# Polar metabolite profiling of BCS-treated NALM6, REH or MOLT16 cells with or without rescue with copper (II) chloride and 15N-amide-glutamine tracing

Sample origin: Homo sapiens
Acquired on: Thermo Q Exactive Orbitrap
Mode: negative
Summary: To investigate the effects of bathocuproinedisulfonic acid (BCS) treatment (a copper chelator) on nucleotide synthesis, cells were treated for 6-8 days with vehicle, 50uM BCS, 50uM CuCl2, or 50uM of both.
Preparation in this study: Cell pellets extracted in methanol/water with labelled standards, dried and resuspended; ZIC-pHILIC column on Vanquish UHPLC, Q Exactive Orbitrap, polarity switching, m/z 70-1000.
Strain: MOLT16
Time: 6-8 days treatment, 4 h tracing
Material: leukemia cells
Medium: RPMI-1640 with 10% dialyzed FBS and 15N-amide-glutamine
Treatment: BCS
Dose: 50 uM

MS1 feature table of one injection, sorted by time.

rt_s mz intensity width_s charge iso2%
445 691.182 1.5e5 5 - -
445 178.993 1.5e5 10 - -
446 425.004 1.6e5 13 - -
446 228.997 9.4e5 14 - -
446 465.071 2.9e5 16 1 -
446 245.079 2.0e5 18 - -
446 514.031 1.9e5 12 - -
446 123.011 1.7e5 15 - -
446 784.151 1.6e5 10 - -
446 394.757 1.5e5 5 - -
448 242.029 1.8e6 13 - -
448 113.026 4.3e5 18 - -
448 144.032 3.1e5 48 - -
448 151.063 2.4e5 13 - -
448 158.047 2.4e5 42 - -
448 475.071 1.8e5 16 - -
448 73.030 1.7e5 7 - -
449 245.040 2.9e5 11 - -
449 265.057 1.7e6 15 - -
449 289.030 1.5e6 13 1 -
449 152.037 4.6e5 26 - -
449 157.125 4.2e5 102 - -
449 244.047 3.6e5 17 - -
449 140.037 3.0e5 66 - -
449 191.031 2.9e5 7 - -
449 256.237 2.1e5 12 - -
449 261.048 2.0e5 19 - -
449 171.140 2.0e5 10 - -
449 183.001 1.7e5 25 - -
451 287.059 4.9e5 22 - -
451 298.003 3.7e5 16 - -
451 219.052 3.6e5 18 - -
452 397.042 1.6e6 13 - -
452 304.037 2.1e6 17 - -
452 460.079 9.2e5 22 - -
452 153.021 7.8e5 40 - -
452 113.026 6.1e5 41 - -
452 293.177 5.2e5 56 - -
452 319.988 4.9e5 13 - -
452 389.074 4.7e5 12 1 -
452 243.032 3.4e5 15 - -
452 355.053 3.3e5 10 - -
452 129.032 3.0e5 88 - -
452 487.096 2.9e5 16 - -
452 164.990 2.6e5 35 - -
452 114.021 2.3e5 45 - -
452 189.092 2.3e5 15 - -
452 129.059 1.8e5 19 - -
452 231.983 1.6e5 4 - -
452 100.986 1.6e5 28 - -
452 279.036 1.5e5 10 - -
452 172.959 1.5e5 10 - -
452 235.047 1.5e5 6 - -
452 289.038 1.5e5 23 - -
453 453.090 8.5e5 20 1 -
454 189.023 4.7e5 15 - -
454 398.045 3.3e5 13 - -
454 181.071 3.1e5 15 - -
454 469.085 2.4e5 21 - -
454 185.058 2.0e5 18 - -
454 394.753 1.4e5 12 - -
455 130.016 2.3e6 6 1 -
455 106.024 1.4e6 12 - -
455 293.052 9.4e5 37 - -
455 275.042 8.2e5 18 1 50
455 215.021 5.1e5 26 - -
455 125.026 3.3e5 58 - -
455 221.037 2.7e5 9 - -
455 104.992 2.4e5 12 - -
455 182.047 1.7e5 18 - -
455 232.052 1.7e5 12 - -
455 193.036 1.6e5 21 - -
455 260.055 1.4e5 15 - -
456 426.080 2.9e5 16 1 -
456 253.003 2.4e5 11 - -
457 374.079 1.1e6 13 - -
457 531.117 9.3e5 17 1 9
457 123.017 5.5e5 53 - -
457 297.047 4.2e5 10 - -
457 107.025 3.7e5 12 - -
457 261.074 2.5e5 23 - -
458 167.006 1.2e6 57 - -
458 365.036 4.3e5 31 1 -
458 170.047 2.5e5 56 - -
458 428.078 2.0e5 25 - -
458 261.043 1.7e5 19 - -
458 191.012 1.4e5 7 - -
459 320.044 1.9e6 18 - -
459 233.048 7.1e5 16 - -
459 475.090 3.8e5 22 - -
459 530.121 2.9e5 16 - -
459 187.074 2.5e5 18 - -
461 476.086 1.3e6 22 - -
461 319.048 5.9e5 19 - -
461 322.047 2.7e5 16 - -
461 124.042 1.6e5 9 - -
461 295.068 1.5e5 32 - -
461 437.075 1.5e5 18 - -
461 203.038 1.4e5 7 - -
462 323.044 8.7e5 22 - -
462 468.101 1.6e5 28 - -
462 479.086 6.8e5 26 1 -
462 80.965 5.0e5 69 - -
462 166.056 4.4e5 60 - -
462 404.046 2.9e5 28 - -
462 214.037 2.9e5 19 - -
462 478.088 2.6e5 22 - -
462 593.118 1.7e5 15 - -
462 412.035 1.4e5 12 - -
464 474.088 2.5e5 21 - -
464 185.113 2.1e5 56 - -
464 199.037 1.7e5 18 - -
464 234.035 1.7e5 9 - -
464 436.046 1.4e5 14 - -
465 248.078 5.1e5 66 - -
465 405.048 4.7e5 26 - -
465 477.090 2.4e5 20 - -
465 421.056 1.6e5 22 - -
467 233.031 1.5e6 20 - -
467 243.052 1.1e6 39 - -
467 189.053 8.5e5 37 - -
467 398.058 7.0e5 32 - -
467 286.057 3.6e5 16 - -
467 425.058 2.7e5 19 - -
467 96.970 2.4e5 51 - -
467 322.059 2.0e5 22 - -
467 375.058 1.6e5 13 - -
467 213.080 1.5e5 22 - -
467 317.033 1.4e5 15 - -
468 419.066 4.3e5 16 - -
468 575.107 4.1e5 16 1 -
468 131.020 1.3e6 10 - -
468 294.084 5.3e5 18 - -
468 225.042 2.2e5 33 - -
468 207.024 1.9e5 39 - -
468 418.068 1.6e5 13 - -
468 199.026 1.4e5 18 - -
468 473.074 1.4e5 19 - -
470 790.939 1.0e6 6 - -
470 118.016 1.0e6 40 - -
470 272.090 6.8e5 26 - -
470 192.041 4.8e5 31 - -
470 587.997 4.4e5 6 - -
470 183.031 3.8e5 42 - -
470 185.988 2.3e5 56 - -
470 190.028 2.2e5 12 - -
470 395.174 1.9e5 11 - -
470 93.035 1.8e5 10 - -
470 625.950 1.8e5 15 - -
470 584.978 1.7e5 15 - -
470 392.065 1.7e5 16 - -
470 332.052 1.5e5 16 - -
470 408.030 1.5e5 16 - -
470 127.042 1.4e5 10 - -
470 353.993 1.4e5 15 - -
471 304.049 1.0e6 19 - -
471 258.034 2.9e5 13 - -
471 192.053 9.6e5 18 - -
471 324.066 4.8e5 21 - -
471 424.055 4.1e5 21 - -
471 183.042 3.9e5 54 - -
471 229.036 3.2e5 18 - -
471 303.052 3.0e5 21 - -
471 494.097 2.4e5 16 - -
471 200.105 1.8e5 22 - -
471 228.052 1.6e5 12 - -
471 189.042 1.4e5 16 - -
472 406.044 1.7e6 32 1 -
472 259.047 9.1e5 25 - -
472 294.994 5.2e5 22 - -
472 422.005 3.9e5 19 - -
472 433.044 1.5e5 15 - -
473 141.021 1.0e6 41 - -
473 505.066 6.8e5 18 - -
473 401.058 6.2e5 37 - -
473 189.005 5.6e5 29 - -
473 168.014 5.3e5 69 - -
473 291.009 2.6e5 16 - -
473 486.112 2.2e5 21 - -
473 520.077 2.0e5 14 - -
473 106.997 1.9e5 42 - -
473 170.011 1.9e5 18 - -
473 217.017 1.8e5 18 - -
473 157.016 1.8e5 12 - -
473 294.010 1.8e5 16 - -
473 435.079 1.5e5 31 - -
474 131.020 1.5e6 6 - -
474 364.053 6.5e5 19 - -
474 130.024 5.6e5 18 - -
474 357.095 3.8e5 16 - -
474 74.025 3.4e5 75 - -
474 522.094 2.1e5 16 - -
474 350.074 2.0e5 18 - -
474 115.078 1.7e5 21 - -
475 460.092 3.1e5 18 - -
475 485.128 2.9e5 19 - -
475 383.066 2.1e5 21 - -
476 162.042 1.9e6 41 - -
476 409.044 1.3e6 24 1 9
476 201.042 1.2e6 42 1 -
